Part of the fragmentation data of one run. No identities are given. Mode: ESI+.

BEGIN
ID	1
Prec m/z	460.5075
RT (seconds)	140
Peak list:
411.2274,"25"
410.2315,"22"
372.2135,"45"
341.1713,"19"
230.0602,"21"
228.0973,"18"
226.1021,"23"
204.1136,"25"
197.1076,"23"
188.0500,"29"
186.1027,"33"
185.0723,"19"
175.0966,"21"
169.0741,"37"
155.0585,"31"
141.0775,"36"
129.0765,"100"
116.0445,"18"
115.0596,"18"
110.0429,"25"
86.0662,"30"
70.0325,"38"
END

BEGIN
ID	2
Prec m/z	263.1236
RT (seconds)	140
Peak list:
219.0942,"2"
131.0249,"2"
121.0575,"6"
120.0541,"100"
116.0435,"25"
110.0431,"2"
103.0256,"14"
86.0672,"2"
70.0323,"9"
END

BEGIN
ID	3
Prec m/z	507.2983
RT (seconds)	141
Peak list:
507.2980,"62"
489.2880,"5"
393.2255,"15"
375.2143,"11"
360.2026,"6"
264.1474,"8"
263.1448,"56"
245.1330,"11"
244.1128,"6"
228.1189,"4"
227.1208,"8"
226.1016,"7"
217.1361,"5"
149.0682,"23"
132.0581,"7"
132.0400,"4"
131.0558,"100"
116.0433,"10"
114.0276,"31"
113.0432,"7"
86.0296,"29"
70.0322,"4"
END

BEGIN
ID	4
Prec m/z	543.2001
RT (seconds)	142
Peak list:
275.0913,"3"
274.0875,"26"
273.0936,"15"
272.0902,"100"
215.0101,"12"
214.0161,"5"
213.0126,"41"
195.0011,"4"
172.9964,"4"
170.9988,"18"
167.0033,"6"
END

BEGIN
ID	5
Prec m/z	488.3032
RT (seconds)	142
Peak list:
488.3033,"48"
484.2486,"24"
272.0902,"25"
246.1645,"43"
243.1170,"77"
225.1055,"61"
215.1209,"37"
197.1098,"38"
187.0864,"21"
183.1298,"26"
175.0967,"20"
173.0688,"25"
170.0378,"31"
147.0894,"48"
143.0948,"24"
136.0499,"32"
130.0602,"30"
129.0766,"100"
110.0433,"49"
86.0660,"88"
84.0503,"44"
70.0331,"50"
END

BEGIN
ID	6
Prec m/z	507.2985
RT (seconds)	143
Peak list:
507.2984,"52"
489.2883,"5"
393.2255,"11"
375.2145,"7"
360.2035,"5"
264.1471,"8"
263.1447,"46"
245.1325,"11"
244.1126,"7"
227.1203,"7"
226.1010,"7"
149.0686,"22"
132.0583,"6"
132.0412,"5"
131.0560,"100"
129.0769,"7"
116.0439,"14"
114.0277,"34"
113.0441,"9"
110.0434,"5"
86.0295,"35"
70.0321,"8"
END

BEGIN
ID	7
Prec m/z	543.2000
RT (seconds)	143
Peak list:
275.0911,"3"
274.0877,"27"
273.0940,"16"
272.0903,"100"
245.0965,"2"
215.0102,"12"
214.0170,"6"
213.0122,"46"
195.0017,"4"
172.9967,"5"
172.0031,"2"
170.9989,"21"
167.0033,"7"
129.0765,"5"
116.0434,"4"
110.0433,"3"
70.0321,"3"
END

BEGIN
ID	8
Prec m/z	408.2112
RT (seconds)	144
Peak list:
389.2163,"15"
371.2089,"47"
353.1942,"20"
324.1889,"25"
323.1844,"100"
262.0681,"28"
230.1216,"63"
215.1196,"15"
212.1099,"19"
210.0949,"15"
201.1045,"18"
170.0383,"16"
164.0847,"31"
136.0499,"20"
129.0763,"43"
120.0531,"15"
116.0430,"27"
110.0430,"27"
102.0255,"14"
86.0653,"41"
84.0493,"21"
70.0331,"34"
END

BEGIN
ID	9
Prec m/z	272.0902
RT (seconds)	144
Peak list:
272.0903,"2"
215.0101,"2"
213.0127,"12"
196.9982,"3"
195.0010,"11"
172.9962,"25"
172.0019,"7"
170.9989,"100"
169.0011,"9"
168.0067,"3"
167.0035,"36"
144.9987,"10"
144.0056,"3"
143.0014,"38"
134.0469,"2"
127.9765,"4"
108.0290,"12"
103.0258,"2"
END

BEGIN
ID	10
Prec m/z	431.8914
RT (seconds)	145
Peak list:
428.2083,"8"
384.6936,"6"
341.1828,"10"
324.1554,"9"
300.1067,"5"
244.1151,"6"
227.0921,"5"
215.1198,"6"
209.0736,"15"
199.0885,"11"
185.1079,"24"
185.0718,"5"
181.0763,"18"
158.1139,"9"
157.1106,"100"
157.0749,"5"
129.0764,"19"
116.0435,"36"
102.0264,"5"
86.0660,"30"
84.0499,"5"
70.0324,"19"
END

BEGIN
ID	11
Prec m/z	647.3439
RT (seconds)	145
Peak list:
647.3431,"100"
555.7842,"9"
555.2811,"16"
546.7759,"11"
546.2759,"19"
491.7585,"14"
491.2590,"56"
490.7574,"95"
442.2285,"11"
433.7256,"25"
433.2235,"52"
384.6955,"11"
314.1578,"22"
244.1494,"9"
186.1100,"10"
185.1080,"77"
181.0767,"9"
158.1128,"9"
157.1108,"100"
129.0764,"18"
116.0441,"30"
86.0657,"15"
END

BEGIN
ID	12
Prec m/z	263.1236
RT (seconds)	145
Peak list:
218.1004,"2"
164.0483,"11"
162.0338,"2"
151.0151,"2"
147.0195,"2"
146.0348,"4"
143.0261,"2"
128.0426,"3"
121.0572,"8"
120.0542,"100"
116.0436,"27"
105.0407,"2"
103.0256,"10"
93.0404,"4"
84.0502,"2"
70.0324,"7"
END

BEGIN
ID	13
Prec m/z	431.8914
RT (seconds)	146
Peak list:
428.2058,"10"
341.1814,"9"
324.1552,"8"
300.1056,"7"
244.1162,"7"
227.0946,"7"
209.0739,"16"
199.0881,"11"
185.1074,"24"
185.0728,"6"
181.0759,"21"
173.0708,"9"
158.1143,"10"
157.1104,"100"
157.0742,"7"
129.0764,"27"
116.0436,"46"
112.0592,"7"
102.0259,"11"
86.0658,"48"
84.0501,"12"
70.0326,"32"
END

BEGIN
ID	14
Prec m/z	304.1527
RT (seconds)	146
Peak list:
285.0439,"3"
205.0773,"10"
189.0533,"9"
188.0502,"100"
170.0380,"8"
169.0528,"3"
160.0708,"3"
159.0685,"24"
147.0389,"3"
146.0358,"33"
144.0564,"13"
132.0555,"9"
130.0405,"4"
118.0385,"4"
110.0430,"2"
86.0652,"2"
72.0480,"6"
END

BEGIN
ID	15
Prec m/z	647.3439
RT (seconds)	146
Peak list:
647.3447,"89"
645.3480,"38"
645.3190,"33"
491.2559,"52"
490.7574,"92"
433.2256,"27"
413.6893,"25"
402.1955,"26"
401.1977,"31"
314.1587,"28"
287.1218,"25"
244.1145,"24"
226.1368,"32"
213.1030,"31"
204.0688,"25"
185.1082,"56"
169.0764,"32"
157.1100,"100"
129.0759,"67"
116.0438,"40"
86.0657,"36"
70.0330,"24"
END

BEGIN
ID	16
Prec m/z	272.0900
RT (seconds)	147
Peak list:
272.0907,"3"
215.0089,"3"
213.0117,"14"
197.0013,"3"
195.0005,"11"
187.1027,"3"
172.9956,"24"
172.0021,"8"
170.9988,"100"
169.0017,"7"
168.0071,"3"
167.0039,"31"
144.9974,"10"
143.0016,"40"
134.0489,"2"
132.0347,"2"
127.9762,"5"
110.0429,"3"
108.0290,"12"
103.0257,"2"
70.0323,"2"
END

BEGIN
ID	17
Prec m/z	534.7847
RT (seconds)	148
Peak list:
534.7853,"30"
517.2759,"16"
516.2753,"56"
499.2563,"6"
498.2610,"6"
419.2171,"6"
324.2149,"6"
313.1401,"9"
305.1709,"14"
212.1288,"8"
212.0849,"12"
211.1255,"46"
204.1151,"13"
187.0872,"7"
184.1319,"11"
183.1284,"100"
159.0907,"12"
147.0882,"7"
129.0768,"17"
116.0440,"6"
86.0662,"11"
70.0324,"16"
END

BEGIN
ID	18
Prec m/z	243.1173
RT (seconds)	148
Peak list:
228.0577,"3"
227.0670,"6"
224.0722,"3"
201.0830,"9"
199.0713,"3"
197.1098,"15"
195.1282,"3"
182.0397,"3"
175.0967,"3"
154.0429,"3"
144.0567,"3"
141.0421,"3"
139.0328,"4"
133.0813,"3"
132.0764,"21"
110.0427,"4"
105.0428,"6"
91.0233,"3"
87.0702,"4"
86.0661,"80"
85.0184,"7"
84.0135,"100"
END

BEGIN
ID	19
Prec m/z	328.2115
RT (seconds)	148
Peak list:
229.1377,"20"
216.1250,"3"
215.1206,"40"
183.1291,"3"
170.0389,"2"
169.1105,"4"
165.0735,"13"
164.0705,"100"
162.0556,"3"
156.0530,"4"
144.0205,"2"
129.0763,"5"
120.0546,"3"
116.0434,"3"
110.0437,"6"
86.0660,"7"
84.0500,"4"
72.0477,"2"
70.0323,"18"
END

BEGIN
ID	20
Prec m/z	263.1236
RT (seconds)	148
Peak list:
121.0573,"7"
120.0542,"100"
116.0438,"23"
110.0422,"3"
103.0258,"10"
86.0654,"2"
70.0320,"6"
END

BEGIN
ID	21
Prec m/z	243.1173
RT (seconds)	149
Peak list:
227.0681,"4"
199.0677,"3"
197.1076,"9"
170.0393,"3"
164.0716,"4"
152.0826,"3"
144.0576,"5"
141.0403,"2"
138.1023,"2"
133.0757,"2"
132.0756,"22"
132.0545,"2"
129.0735,"2"
120.0575,"3"
110.0444,"4"
87.0675,"2"
86.0659,"92"
84.0495,"5"
84.0136,"100"
82.0346,"3"
70.0331,"6"
END

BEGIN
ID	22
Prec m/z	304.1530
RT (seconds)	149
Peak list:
285.1092,"10"
241.0813,"8"
213.0845,"5"
205.0773,"9"
189.0533,"9"
188.0499,"100"
170.0386,"19"
160.0727,"5"
159.0686,"75"
146.0358,"39"
145.0601,"5"
144.0561,"32"
143.0470,"6"
142.0407,"9"
132.0558,"27"
130.0395,"17"
129.0771,"7"
120.0534,"6"
110.0441,"12"
86.0663,"6"
84.0506,"10"
72.0483,"16"
END

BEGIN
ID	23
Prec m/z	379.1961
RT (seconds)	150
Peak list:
377.1333,"100"
322.1842,"26"
319.1257,"59"
286.1895,"30"
263.1248,"36"
223.0897,"18"
185.0720,"34"
177.1280,"21"
167.0662,"14"
166.0645,"67"
157.0737,"17"
136.0509,"17"
129.0769,"24"
120.0542,"97"
116.0434,"19"
114.0641,"33"
110.0427,"27"
105.0423,"13"
86.0662,"22"
84.0508,"13"
72.0478,"17"
70.0322,"39"
END

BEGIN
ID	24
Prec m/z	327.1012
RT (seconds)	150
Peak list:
325.1109,"10"
283.0590,"21"
230.1395,"9"
229.1370,"55"
215.1201,"12"
197.1087,"9"
185.1444,"26"
183.0925,"10"
175.0980,"9"
169.1133,"9"
165.0726,"8"
164.0708,"94"
156.0529,"17"
144.0207,"21"
136.0509,"100"
129.0757,"25"
120.0543,"14"
116.0432,"20"
110.0442,"24"
86.0661,"27"
84.0500,"15"
70.0323,"25"
END

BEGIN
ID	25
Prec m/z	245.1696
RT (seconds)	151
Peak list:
229.0883,"13"
228.0844,"71"
199.0673,"13"
184.0740,"8"
170.0387,"7"
169.0535,"11"
166.0645,"18"
144.0770,"7"
132.0766,"8"
130.0403,"8"
124.0139,"7"
116.0073,"14"
109.9966,"21"
106.0438,"7"
105.0416,"100"
103.0263,"12"
98.0661,"8"
97.9959,"7"
86.0660,"97"
84.0494,"12"
84.0137,"9"
70.0320,"9"
END

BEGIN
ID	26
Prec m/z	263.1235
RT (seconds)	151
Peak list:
185.0530,"3"
170.0408,"2"
130.0394,"3"
128.0444,"7"
121.0562,"7"
120.0542,"100"
117.0456,"3"
116.0438,"23"
110.0438,"3"
105.0412,"6"
103.0257,"13"
91.0242,"3"
88.0834,"2"
70.0328,"8"
END

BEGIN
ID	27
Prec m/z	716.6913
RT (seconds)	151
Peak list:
714.3679,"92"
714.3129,"40"
713.3852,"44"
713.3466,"45"
344.1767,"44"
311.1613,"46"
298.1281,"40"
247.1132,"73"
240.1182,"54"
230.0948,"40"
229.1396,"47"
227.0855,"56"
226.1371,"40"
226.1002,"44"
201.0681,"64"
169.0750,"82"
156.0549,"41"
148.0355,"97"
141.0794,"54"
130.0240,"40"
129.0767,"100"
86.0673,"41"
END

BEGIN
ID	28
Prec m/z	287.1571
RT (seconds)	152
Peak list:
287.1557,"29"
228.1058,"20"
227.1208,"37"
182.0972,"52"
181.1132,"65"
175.0966,"15"
174.0659,"100"
170.0734,"44"
160.0524,"14"
156.0544,"29"
155.0016,"17"
153.1153,"42"
129.0774,"19"
128.0558,"54"
112.0588,"14"
111.0272,"18"
110.0431,"21"
105.0407,"41"
86.0661,"25"
86.0296,"25"
84.0499,"17"
70.0327,"17"
END

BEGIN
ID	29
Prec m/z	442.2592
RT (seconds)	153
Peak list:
299.1956,"24"
229.1225,"14"
228.1171,"97"
215.1205,"20"
213.0692,"16"
212.0852,"10"
201.1023,"8"
197.1448,"7"
185.0729,"13"
183.1276,"9"
172.0940,"12"
171.0911,"100"
159.0693,"8"
157.0750,"8"
143.0938,"77"
129.0764,"62"
116.0439,"36"
110.0434,"16"
86.0659,"19"
84.0507,"11"
72.0483,"17"
70.0324,"15"
END

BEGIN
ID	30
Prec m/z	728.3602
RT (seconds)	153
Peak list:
728.3613,"18"
726.3794,"11"
653.3247,"10"
636.2989,"7"
559.2523,"32"
558.2503,"100"
484.2172,"9"
483.2166,"31"
466.1912,"10"
455.2200,"19"
385.1446,"7"
384.1438,"34"
367.1151,"9"
339.1201,"9"
298.1281,"7"
270.0934,"27"
247.1131,"23"
240.1190,"9"
227.0855,"7"
169.0758,"13"
148.0369,"15"
129.0770,"9"
END

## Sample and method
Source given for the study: Several mushrooms species
MS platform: impact HD
Sample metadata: material: mushroom fruiting body tissue; setting: wild collected, mushroom festival, rural; extract: methanol
Dataset: Mount Pisgah Mushrooms 2019 Samples
